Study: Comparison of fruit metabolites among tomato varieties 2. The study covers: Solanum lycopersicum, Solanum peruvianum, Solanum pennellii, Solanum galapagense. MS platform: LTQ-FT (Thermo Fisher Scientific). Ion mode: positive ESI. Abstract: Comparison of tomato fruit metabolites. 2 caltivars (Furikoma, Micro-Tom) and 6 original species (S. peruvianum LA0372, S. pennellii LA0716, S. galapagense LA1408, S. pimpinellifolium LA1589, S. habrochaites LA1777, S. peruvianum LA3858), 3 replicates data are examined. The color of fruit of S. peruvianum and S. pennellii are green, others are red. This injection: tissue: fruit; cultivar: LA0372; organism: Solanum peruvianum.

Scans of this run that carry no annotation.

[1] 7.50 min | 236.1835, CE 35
ABUNDANT [20-100%]: m/z 86.0909,87.0944,166.1377
LOW ABUNDANCE [0-5%]: m/z 151.1561,218.1696,219.1145,221.2450

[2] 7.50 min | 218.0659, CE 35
ABUNDANT [20-100%]: m/z 154.1276,172.1582,200.1430
LESS ABUNDANT [5-20%]: m/z 114.1278,128.0569,174.1667,176.9846,180.1038,181.9532,189.9698,197.1482
LOW ABUNDANCE [0-5%]: m/z 156.0664,175.1987,201.0791

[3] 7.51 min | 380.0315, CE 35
ABUNDANT [20-100%]: m/z 311.9464

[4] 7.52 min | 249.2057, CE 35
ABUNDANT [20-100%]: m/z 115.0599,173.0534
LESS ABUNDANT [5-20%]: m/z 101.0866,117.1098,175.0846,231.1796
LOW ABUNDANCE [0-5%]: m/z 193.0872,203.0677

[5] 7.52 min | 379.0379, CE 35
ABUNDANT [20-100%]: m/z 309.9787,310.9509

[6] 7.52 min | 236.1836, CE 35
ABUNDANT [20-100%]: m/z 166.0919
LESS ABUNDANT [5-20%]: m/z 151.1551,218.0642
LOW ABUNDANCE [0-5%]: m/z 180.1789,219.1167,227.2851

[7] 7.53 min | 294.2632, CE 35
ABUNDANT [20-100%]: m/z 248.9977
LOW ABUNDANCE [0-5%]: m/z 173.0533,198.0301,204.0573,276.1400

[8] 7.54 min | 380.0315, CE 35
ABUNDANT [20-100%]: m/z 311.9042

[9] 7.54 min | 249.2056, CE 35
ABUNDANT [20-100%]: m/z 115.0892,173.0191
LESS ABUNDANT [5-20%]: m/z 101.0316,117.1437,175.0888,231.0420
LOW ABUNDANCE [0-5%]: m/z 133.1426,135.0571,189.1956,191.1076,193.1882

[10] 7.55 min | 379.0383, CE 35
ABUNDANT [20-100%]: m/z 310.0067,310.9856

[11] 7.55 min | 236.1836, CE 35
ABUNDANT [20-100%]: m/z 86.0890,166.1835
LOW ABUNDANCE [0-5%]: m/z 219.1306,221.1483

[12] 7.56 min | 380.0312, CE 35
ABUNDANT [20-100%]: m/z 311.9601

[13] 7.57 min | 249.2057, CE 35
ABUNDANT [20-100%]: m/z 115.0245,173.0930
LESS ABUNDANT [5-20%]: m/z 117.0552,175.0227,230.9429
LOW ABUNDANCE [0-5%]: m/z 133.0538,191.1902,193.1613

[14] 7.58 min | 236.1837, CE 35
ABUNDANT [20-100%]: m/z 86.1163,166.2008
LOW ABUNDANCE [0-5%]: m/z 151.1058

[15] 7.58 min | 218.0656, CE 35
ABUNDANT [20-100%]: m/z 154.2025,172.1863,190.1893,200.1072
LESS ABUNDANT [5-20%]: m/z 128.0168,156.1797,174.1390,177.1976,196.9710
LOW ABUNDANCE [0-5%]: m/z 115.0921,136.0811,174.9239,182.2250,186.1435

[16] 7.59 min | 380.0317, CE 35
ABUNDANT [20-100%]: m/z 311.9763

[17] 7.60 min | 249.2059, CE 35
ABUNDANT [20-100%]: m/z 115.0651,173.1119
LESS ABUNDANT [5-20%]: m/z 101.1074,117.0340,175.0314,231.1006
LOW ABUNDANCE [0-5%]: m/z 133.1065,189.1156,191.1358,193.1669,203.0394

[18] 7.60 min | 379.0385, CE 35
ABUNDANT [20-100%]: m/z 310.0380,310.9645

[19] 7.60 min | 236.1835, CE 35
ABUNDANT [20-100%]: m/z 86.1211,166.0452
LOW ABUNDANCE [0-5%]: m/z 151.0674,221.1134

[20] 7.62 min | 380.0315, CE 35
ABUNDANT [20-100%]: m/z 311.9340

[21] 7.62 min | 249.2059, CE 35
ABUNDANT [20-100%]: m/z 115.0503,173.0452
LESS ABUNDANT [5-20%]: m/z 101.0568,117.1101,174.9671,231.0405
LOW ABUNDANCE [0-5%]: m/z 86.0997,133.1425,135.1658,189.1073,191.0845,193.1264,203.0468

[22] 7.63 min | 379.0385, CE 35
ABUNDANT [20-100%]: m/z 310.1667,310.9895

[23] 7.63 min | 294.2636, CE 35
ABUNDANT [20-100%]: m/z 249.0897
LOW ABUNDANCE [0-5%]: m/z 173.0302,198.0460,275.9658

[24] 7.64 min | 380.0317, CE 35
ABUNDANT [20-100%]: m/z 311.9109

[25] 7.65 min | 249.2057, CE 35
ABUNDANT [20-100%]: m/z 115.0048,173.0223
LESS ABUNDANT [5-20%]: m/z 101.1204,117.1499,174.9872,231.0080
LOW ABUNDANCE [0-5%]: m/z 133.1103,135.1062,193.1364

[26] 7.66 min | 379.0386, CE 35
ABUNDANT [20-100%]: m/z 310.0422,310.9689

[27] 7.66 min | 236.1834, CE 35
ABUNDANT [20-100%]: m/z 86.0969,87.1146,166.0909
LOW ABUNDANCE [0-5%]: m/z 151.0076

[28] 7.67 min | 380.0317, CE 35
ABUNDANT [20-100%]: m/z 311.9481

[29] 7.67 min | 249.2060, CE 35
ABUNDANT [20-100%]: m/z 114.9926,173.0000
LESS ABUNDANT [5-20%]: m/z 101.0644,117.1251,175.0655,231.0883
LOW ABUNDANCE [0-5%]: m/z 159.0396,189.0962,193.2095

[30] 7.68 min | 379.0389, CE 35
ABUNDANT [20-100%]: m/z 309.9060,310.9268

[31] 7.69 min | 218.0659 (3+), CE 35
ABUNDANT [20-100%]: m/z 154.2011,156.1132,172.1737,174.2587,177.0653,200.1026,201.0642
LESS ABUNDANT [5-20%]: m/z 126.3111,162.5797,180.9068,189.4072,190.2029,194.8012,208.7128

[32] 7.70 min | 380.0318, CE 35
ABUNDANT [20-100%]: m/z 311.9635

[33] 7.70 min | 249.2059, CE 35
ABUNDANT [20-100%]: m/z 115.0093,172.9999
LESS ABUNDANT [5-20%]: m/z 117.1314,175.0777,231.0357
LOW ABUNDANCE [0-5%]: m/z 86.0631,133.0561,135.0955,159.0523,189.2413

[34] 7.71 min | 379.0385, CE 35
ABUNDANT [20-100%]: m/z 309.9297,310.9508

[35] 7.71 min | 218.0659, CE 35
ABUNDANT [20-100%]: m/z 154.0922,200.0819
LESS ABUNDANT [5-20%]: m/z 130.1398,131.9856,148.0760,176.1196,176.9722,182.0076,183.1465,190.0843,203.0983,204.0547
LOW ABUNDANCE [0-5%]: m/z 84.0700,160.1413

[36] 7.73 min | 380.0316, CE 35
ABUNDANT [20-100%]: m/z 311.9692

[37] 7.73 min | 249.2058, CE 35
ABUNDANT [20-100%]: m/z 115.0725,173.0042
LESS ABUNDANT [5-20%]: m/z 117.1543,174.9874,231.1340
LOW ABUNDANCE [0-5%]: m/z 97.1318,134.9571,191.1492

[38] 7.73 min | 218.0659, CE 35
ABUNDANT [20-100%]: m/z 154.0643,172.1420,176.8666,190.0291,200.0590
LESS ABUNDANT [5-20%]: m/z 84.0676,154.8504,156.0477,162.1128
LOW ABUNDANCE [0-5%]: m/z 130.1048,147.0438,148.9390,182.0979,195.1601

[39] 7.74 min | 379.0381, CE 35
ABUNDANT [20-100%]: m/z 309.9641,310.9322

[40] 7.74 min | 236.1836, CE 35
ABUNDANT [20-100%]: m/z 87.1120,166.1612
LOW ABUNDANCE [0-5%]: m/z 151.0833,180.0770,217.9980,221.1729

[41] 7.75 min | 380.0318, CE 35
ABUNDANT [20-100%]: m/z 311.9268

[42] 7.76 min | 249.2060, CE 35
ABUNDANT [20-100%]: m/z 115.0016,172.9950
LESS ABUNDANT [5-20%]: m/z 101.1363,117.1277,174.9705,231.1266
LOW ABUNDANCE [0-5%]: m/z 133.0744,191.1435,193.2013,203.2328

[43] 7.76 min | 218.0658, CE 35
ABUNDANT [20-100%]: m/z 156.0963,172.1597,176.9600,200.1310
LESS ABUNDANT [5-20%]: m/z 122.0484,148.1048,162.1617,173.0388,174.0100,176.0500,190.0069,201.1538
LOW ABUNDANCE [0-5%]: m/z 114.0692,194.9569

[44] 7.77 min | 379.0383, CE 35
ABUNDANT [20-100%]: m/z 309.9399,310.9709

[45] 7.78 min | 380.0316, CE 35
ABUNDANT [20-100%]: m/z 311.9328

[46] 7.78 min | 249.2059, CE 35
ABUNDANT [20-100%]: m/z 115.0689,173.0384
LESS ABUNDANT [5-20%]: m/z 117.0179,174.9834,231.1477
LOW ABUNDANCE [0-5%]: m/z 101.1287,133.1330,189.2285,202.9921

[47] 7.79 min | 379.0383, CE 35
ABUNDANT [20-100%]: m/z 309.9993,310.9492

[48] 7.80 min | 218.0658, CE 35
ABUNDANT [20-100%]: m/z 172.0848,200.2271
LESS ABUNDANT [5-20%]: m/z 177.0780,182.0336,188.1466,190.0233,191.1098,213.9523
LOW ABUNDANCE [0-5%]: m/z 135.1022,140.9716,155.0541,170.0896,175.1732,201.0615

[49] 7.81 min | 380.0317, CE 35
ABUNDANT [20-100%]: m/z 311.9180

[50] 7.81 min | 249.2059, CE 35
ABUNDANT [20-100%]: m/z 115.0207,173.0044
LESS ABUNDANT [5-20%]: m/z 101.0720,117.1370,175.1404,231.1899
LOW ABUNDANCE [0-5%]: m/z 133.0661,159.1452

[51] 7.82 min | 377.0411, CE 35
ABUNDANT [20-100%]: m/z 307.9870,308.9717

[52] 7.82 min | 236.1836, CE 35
ABUNDANT [20-100%]: m/z 86.1188,166.1100
LOW ABUNDANCE [0-5%]: m/z 151.1718,218.0432

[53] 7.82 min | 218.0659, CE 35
ABUNDANT [20-100%]: m/z 172.0845,200.0864
LESS ABUNDANT [5-20%]: m/z 120.9782,143.9266,156.1143,174.1753,177.1161,190.0063,197.1102,200.9621
LOW ABUNDANCE [0-5%]: m/z 95.9837,146.1227,182.2351,183.0038

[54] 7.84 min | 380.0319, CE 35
ABUNDANT [20-100%]: m/z 311.9099

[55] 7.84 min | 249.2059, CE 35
ABUNDANT [20-100%]: m/z 115.0209,173.0070
LESS ABUNDANT [5-20%]: m/z 101.1012,117.0463,175.0054,231.0843
LOW ABUNDANCE [0-5%]: m/z 159.0164,193.2085

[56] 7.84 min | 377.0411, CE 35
ABUNDANT [20-100%]: m/z 308.0081,308.9951

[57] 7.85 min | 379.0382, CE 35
ABUNDANT [20-100%]: m/z 310.0037,310.9501

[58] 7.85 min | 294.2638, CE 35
ABUNDANT [20-100%]: m/z 249.0322
LOW ABUNDANCE [0-5%]: m/z 173.0872,177.1273,198.1400,276.1278

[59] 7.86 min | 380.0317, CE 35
ABUNDANT [20-100%]: m/z 311.9673

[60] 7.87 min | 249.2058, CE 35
ABUNDANT [20-100%]: m/z 115.0353,173.0831
LESS ABUNDANT [5-20%]: m/z 101.1313,117.1139,175.1702,231.0652
LOW ABUNDANCE [0-5%]: m/z 133.0208,159.0251,191.0855,193.0827,203.1617
